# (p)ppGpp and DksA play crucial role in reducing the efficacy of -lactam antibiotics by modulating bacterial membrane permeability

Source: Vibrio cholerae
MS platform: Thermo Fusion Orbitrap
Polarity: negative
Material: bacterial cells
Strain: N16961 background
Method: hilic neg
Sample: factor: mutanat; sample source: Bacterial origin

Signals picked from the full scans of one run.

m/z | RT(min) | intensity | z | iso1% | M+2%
143.021 | 15.42 | 4.8e3 | - | - | -
129.056 | 15.45 | 3.5e4 | - | - | -
99.009 | 15.45 | 1.1e4 | - | - | -
312.933 | 15.45 | 7.1e3 | - | - | -
157.051 | 15.45 | 5.0e3 | - | - | -
348.786 | 15.45 | 4.7e3 | - | - | -
254.968 | 15.48 | 2.0e4 | - | - | -
230.924 | 15.48 | 7.9e3 | - | - | -
140.035 | 15.48 | 5.3e3 | - | - | -
518.699 | 15.48 | 4.4e3 | - | - | -
420.251 | 15.51 | 4.8e3 | - | - | -
220.996 | 15.51 | 4.5e3 | - | - | -
296.919 | 15.51 | 4.3e3 | - | - | -
490.915 | 15.54 | 8.0e3 | - | - | -
155.046 | 15.57 | 5.1e3 | - | - | -
262.955 | 15.57 | 4.8e3 | - | - | -
85.029 | 15.57 | 4.7e3 | - | - | -
202.026 | 15.60 | 1.5e4 | - | - | -
352.997 | 15.63 | 5.6e3 | - | - | -
468.868 | 15.63 | 5.4e3 | - | - | -
135.031 | 15.63 | 4.4e3 | - | - | -
129.056 | 15.69 | 3.6e4 | - | - | -
93.009 | 15.69 | 6.9e3 | - | - | -
181.072 | 15.69 | 4.4e3 | - | - | -
152.046 | 15.72 | 4.9e3 | - | - | -
126.019 | 15.75 | 5.0e3 | - | - | -
416.841 | 15.75 | 4.5e3 | - | - | -
510.934 | 15.77 | 5.2e3 | - | - | -
91.003 | 15.80 | 1.4e4 | - | - | -
102.957 | 15.80 | 4.9e3 | - | - | -
438.868 | 15.80 | 4.3e3 | - | - | -
115.040 | 15.83 | 4.3e4 | - | - | -
110.025 | 15.86 | 8.3e3 | - | - | -
220.996 | 15.86 | 5.5e3 | - | - | -
406.949 | 15.86 | 4.5e3 | - | - | -
486.890 | 15.86 | 4.5e3 | - | - | -
130.059 | 15.89 | 4.5e3 | - | - | -
225.186 | 15.92 | 4.4e3 | - | - | -
157.087 | 15.94 | 3.5e4 | - | - | -
83.025 | 15.94 | 3.0e4 | - | - | -
272.970 | 15.94 | 5.0e3 | - | - | -
588.751 | 15.94 | 4.3e3 | - | - | -
143.071 | 15.97 | 3.6e4 | - | - | -
129.056 | 15.97 | 3.4e4 | - | - | -
296.919 | 15.97 | 4.5e3 | - | - | -
98.025 | 16.00 | 2.8e4 | - | - | -
112.023 | 16.00 | 7.4e3 | - | - | -
306.853 | 16.00 | 5.3e3 | - | - | -
310.935 | 16.03 | 2.6e4 | - | - | -
108.020 | 16.03 | 5.4e3 | - | - | -
135.031 | 16.03 | 4.8e3 | - | - | -
396.858 | 16.03 | 4.4e3 | - | - | -
208.994 | 16.06 | 4.4e3 | - | - | -
468.924 | 16.09 | 5.0e3 | - | - | -
386.865 | 16.12 | 9.8e3 | - | - | -
380.890 | 16.12 | 5.1e3 | - | - | -
274.958 | 16.12 | 4.5e3 | - | - | -
134.047 | 16.15 | 4.1e4 | - | - | -
473.218 | 16.15 | 5.1e3 | - | - | -
137.024 | 16.20 | 8.0e3 | - | - | -
322.744 | 16.20 | 4.8e3 | - | - | -
220.147 | 16.23 | 2.0e4 | 1 | 18 | -
362.938 | 16.29 | 8.5e3 | - | - | -
176.981 | 16.29 | 8.4e3 | - | - | -
141.056 | 16.29 | 5.7e3 | - | - | -
272.913 | 16.29 | 5.3e3 | - | - | -
336.888 | 16.29 | 4.4e3 | - | - | -
127.001 | 16.32 | 3.0e4 | - | - | -
382.886 | 16.32 | 4.3e3 | - | - | -
158.090 | 16.34 | 4.6e3 | - | - | -
372.831 | 16.34 | 4.4e3 | - | - | -
129.030 | 16.34 | 4.4e3 | - | - | -
115.040 | 16.37 | 3.4e4 | - | - | -
326.111 | 16.37 | 4.8e3 | - | - | -
144.075 | 16.43 | 4.4e3 | - | - | -
312.927 | 16.46 | 6.7e3 | - | - | -
133.950 | 16.46 | 5.1e3 | - | - | -
211.134 | 16.49 | 4.6e3 | - | - | -
686.811 | 16.49 | 4.4e3 | - | - | -
88.004 | 16.52 | 6.9e3 | - | - | -
170.902 | 16.52 | 4.8e3 | - | - | -
267.197 | 16.52 | 4.4e3 | - | - | -
98.025 | 16.55 | 3.0e4 | - | - | -
336.971 | 16.55 | 5.3e3 | - | - | -
236.971 | 16.55 | 5.2e3 | - | - | -
94.030 | 16.55 | 4.4e3 | - | - | -
83.025 | 16.58 | 2.8e4 | - | - | -
192.959 | 16.58 | 1.7e4 | - | - | -
534.848 | 16.58 | 4.4e3 | - | - | -
426.878 | 16.58 | 4.3e3 | - | - | -
120.928 | 16.61 | 4.9e3 | - | - | -
352.213 | 16.61 | 4.8e3 | - | - | -
436.753 | 16.61 | 4.5e3 | - | - | -
318.864 | 16.64 | 5.1e3 | - | - | -
150.948 | 16.64 | 4.8e3 | - | - | -
272.838 | 16.64 | 4.5e3 | - | - | -
127.001 | 16.67 | 3.7e4 | - | - | -
288.888 | 16.67 | 1.0e4 | - | - | -
272.970 | 16.67 | 5.7e3 | - | - | -
107.025 | 16.67 | 4.5e3 | - | - | -
